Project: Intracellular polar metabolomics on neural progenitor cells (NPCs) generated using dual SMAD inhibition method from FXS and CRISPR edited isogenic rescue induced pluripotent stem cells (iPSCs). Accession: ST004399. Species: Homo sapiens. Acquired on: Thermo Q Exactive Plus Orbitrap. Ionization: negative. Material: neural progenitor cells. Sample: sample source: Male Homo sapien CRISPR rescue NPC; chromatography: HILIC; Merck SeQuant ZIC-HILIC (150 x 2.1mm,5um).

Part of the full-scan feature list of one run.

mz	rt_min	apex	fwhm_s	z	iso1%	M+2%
174.946	12.88	5.6e6	14	-	-	-
254.913	12.88	7.1e5	85	-	-	-
76.969	12.98	4.5e6	20	-	-	-
173.103	13.03	1.2e6	20	1	7	-
294.881	13.05	1.0e6	133	-	-	-
94.979	13.10	1.8e7	13	-	-	-
174.946	13.10	6.5e6	17	-	-	-
312.892	13.10	3.7e6	138	-	-	-
135.944	13.17	3.0e6	32	-	-	-
106.040	13.19	6.2e6	25	1	6	3
145.051	13.19	1.6e6	41	1	8	-
118.040	13.19	7.4e5	17	-	-	-
133.050	13.22	6.4e5	70	-	-	-
372.858	13.25	7.4e5	127	-	-	-
330.902	13.27	1.5e6	139	1	17	11
390.869	13.29	9.1e5	127	-	-	-
194.905	13.31	1.3e6	65	-	-	-
234.914	13.34	5.2e6	140	-	-	-
174.946	13.36	6.3e6	14	-	-	-
252.924	13.36	4.5e6	142	-	-	-
78.958	13.36	3.0e6	56	-	-	-
76.969	13.39	4.2e6	14	-	-	-
94.992	13.39	9.6e5	64	-	-	-
96.959	13.44	6.6e5	164	-	-	-
325.185	13.46	7.8e5	221	-	-	-
94.979	13.51	1.7e7	10	-	-	-
112.936	13.53	1.4e6	13	-	-	-
161.045	13.58	7.4e6	19	-	-	-
174.946	13.58	6.0e6	10	-	-	-
76.969	13.60	4.3e6	10	-	-	-
94.992	13.68	1.0e6	6	-	-	-
94.979	13.73	1.7e7	10	-	-	-
94.992	13.85	1.0e6	10	-	-	-
76.969	13.89	4.0e6	16	-	-	-
94.979	13.92	1.8e7	7	-	-	-
161.045	13.92	7.1e6	9	-	-	-
94.979	14.04	1.7e7	10	-	-	-
174.946	14.14	5.5e6	9	-	-	-
135.944	14.16	4.4e6	68	-	-	-
76.969	14.16	4.3e6	56	-	-	-
